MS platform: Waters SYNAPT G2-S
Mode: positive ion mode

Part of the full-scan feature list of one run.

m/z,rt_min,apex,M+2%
205.159,3.83,4.4e2,-
265.144,3.85,2.7e3,-
247.133,3.85,2.3e3,-
376.269,3.85,1.9e3,-
219.138,3.85,1.4e3,-
215.144,3.85,8.7e2,-
229.122,3.85,6.3e2,-
343.224,3.85,6.3e2,-
337.039,3.85,6.1e2,-
463.218,3.85,5.4e2,-
201.127,3.85,4.5e2,-
248.132,3.85,4.2e2,-
303.089,3.85,3.8e2,-
398.254,3.87,1.4e3,-
293.136,3.87,8.9e2,-
370.223,3.87,8.0e2,-
245.117,3.87,6.7e2,-
262.110,3.87,6.1e2,-
223.169,3.87,5.1e2,-
226.144,3.87,4.4e2,-
177.949,3.87,3.8e2,-
151.076,3.87,3.6e2,-
266.139,3.88,3.0e3,-
477.102,3.88,2.0e3,-
582.219,3.88,2.0e3,-
263.128,3.88,1.7e3,-
344.243,3.88,1.7e3,-
516.249,3.88,1.5e3,-
416.264,3.88,1.4e3,-
217.123,3.88,7.5e2,-
257.095,3.88,5.5e2,-
538.230,3.88,5.4e2,-
357.213,3.88,5.0e2,-
220.133,3.88,3.5e2,-
197.117,3.88,3.5e2,-
196.955,3.90,4.1e2,-
411.202,3.90,4.1e2,-
395.164,3.92,1.3e3,-
407.086,3.92,4.8e2,-
258.172,3.92,3.5e2,-
284.114,3.94,8.1e2,-
286.107,3.94,3.5e2,-
277.143,3.95,5.9e2,-
273.112,3.95,5.3e2,-
347.232,3.95,4.2e2,-
264.124,3.95,3.5e2,-
461.108,3.97,1.7e3,-
137.060,3.97,9.9e2,-
308.147,3.97,7.3e2,-
249.147,3.97,6.2e2,-
371.168,3.97,6.2e2,-
155.070,3.97,5.4e2,-
269.081,3.97,3.5e2,-
258.116,3.97,3.4e2,-
272.060,3.99,9.4e2,-
164.107,4.00,2.0e3,-
285.151,4.00,5.7e2,-
303.162,4.00,4.4e2,-
135.117,4.02,6.2e3,-
392.227,4.02,5.3e3,-
325.176,4.02,4.7e3,-
413.156,4.02,3.5e3,-
166.086,4.02,3.2e3,-
177.128,4.02,2.4e3,-
307.165,4.02,1.8e3,-
226.107,4.02,1.7e3,-
375.201,4.02,1.4e3,-
459.153,4.02,1.3e3,-
511.115,4.02,1.1e3,-
139.076,4.02,9.7e2,-
125.060,4.02,9.4e2,-
428.136,4.02,8.6e2,-
159.117,4.02,8.4e2,-
219.138,4.02,8.1e2,-
213.149,4.02,6.9e2,-
118.066,4.02,5.5e2,-
153.128,4.02,3.6e2,-
264.121,4.04,3.3e3,-
265.144,4.04,1.9e3,-
149.133,4.04,1.3e3,-
224.129,4.04,1.3e3,-
347.159,4.04,1.3e3,-
357.088,4.04,1.2e3,-
223.169,4.04,1.1e3,-
107.086,4.04,9.8e2,-
151.076,4.04,8.4e2,-
248.090,4.04,8.1e2,-
121.101,4.04,7.7e2,-
457.205,4.04,6.2e2,-
473.179,4.04,5.9e2,-
474.179,4.04,5.3e2,-
301.071,4.04,4.8e2,-
280.097,4.04,4.6e2,-
233.118,4.04,4.4e2,-
368.206,4.04,4.0e2,-
184.098,4.04,4.0e2,-
281.174,4.04,3.6e2,-
165.055,4.07,2.2e3,-
349.127,4.07,2.2e3,-
165.091,4.07,1.8e3,-
258.171,4.07,1.7e3,-
444.223,4.07,1.6e3,-
207.066,4.07,1.5e3,-
137.096,4.07,1.4e3,-
149.098,4.07,1.2e3,-
239.060,4.07,1.1e3,-
267.122,4.07,9.6e2,-
223.094,4.07,8.4e2,-
295.152,4.07,8.0e2,-
426.176,4.07,7.7e2,-
191.107,4.07,7.3e2,-
132.081,4.07,6.2e2,-
287.055,4.07,5.7e2,-
109.101,4.07,5.5e2,-
205.122,4.07,5.3e2,-
247.134,4.07,5.2e2,-
119.086,4.07,5.1e2,-
163.112,4.07,5.0e2,-
240.158,4.07,4.6e2,-
407.089,4.07,4.2e2,-
309.168,4.07,3.9e2,-
181.123,4.07,3.8e2,-
196.143,4.08,2.6e3,-
347.114,4.08,1.9e3,-
463.087,4.08,1.1e3,-
206.118,4.08,8.0e2,-
266.141,4.08,6.0e2,-
249.114,4.08,5.1e2,-
169.122,4.08,4.6e2,-
325.132,4.08,4.5e2,-
458.172,4.08,3.6e2,-
270.170,4.10,1.3e3,-
252.160,4.10,1.2e3,-
337.022,4.10,6.4e2,-
131.089,4.10,5.0e2,-
292.153,4.10,4.3e2,-
459.092,4.12,3.3e3,-
309.088,4.12,2.4e3,-
485.120,4.12,1.5e3,-
261.113,4.12,1.4e3,-
283.061,4.12,1.1e3,-
336.025,4.12,1.1e3,-
113.061,4.12,4.0e2,-
177.165,4.14,1.3e3,-
411.199,4.14,1.2e3,-
220.168,4.14,8.9e2,-
460.218,4.14,6.9e2,-
409.182,4.14,4.2e2,-
195.102,4.14,3.9e2,-
221.154,4.14,3.8e2,-
325.151,4.15,5.1e3,-
308.147,4.15,3.7e3,-
229.123,4.15,2.3e3,-
231.077,4.15,1.3e3,-
411.163,4.15,7.8e2,-
286.166,4.15,5.4e2,-
307.141,4.15,4.9e2,-
193.123,4.15,4.5e2,-
161.060,4.15,4.3e2,-
211.170,4.15,4.1e2,-
251.128,4.15,3.6e2,-
240.160,4.17,2.3e3,-
280.153,4.17,1.0e3,-
165.127,4.17,7.3e2,-
147.117,4.17,6.4e2,-
268.154,4.19,1.6e3,-
357.004,4.19,8.4e2,-
151.112,4.20,8.1e2,-
281.096,4.20,7.4e2,-
106.066,4.20,5.3e2,-
344.152,4.20,4.8e2,-
164.038,4.20,4.5e2,-
354.192,4.20,4.2e2,-
372.238,4.22,4.2e3,5
251.162,4.22,8.4e2,-
433.002,4.22,4.4e2,-
175.149,4.24,7.4e2,-
131.086,4.26,5.9e2,-
295.151,4.26,5.0e2,-
152.107,4.26,4.5e2,-
149.060,4.26,4.5e2,-
223.093,4.26,4.4e2,-
237.151,4.26,4.1e2,-
173.133,4.27,1.9e3,-
240.102,4.27,1.3e3,-
133.102,4.27,1.2e3,-
423.139,4.27,8.5e2,-
224.127,4.27,3.8e2,-
407.167,4.29,5.2e3,5
191.143,4.29,4.3e3,-
485.191,4.29,1.7e3,-
309.161,4.29,1.6e3,-
209.154,4.29,1.2e3,-
367.175,4.29,1.1e3,-
385.184,4.29,6.0e2,-
231.137,4.29,4.8e2,-
212.070,4.29,3.5e2,-
271.060,4.31,2.7e3,-
301.070,4.31,1.3e3,-
476.193,4.31,8.4e2,-
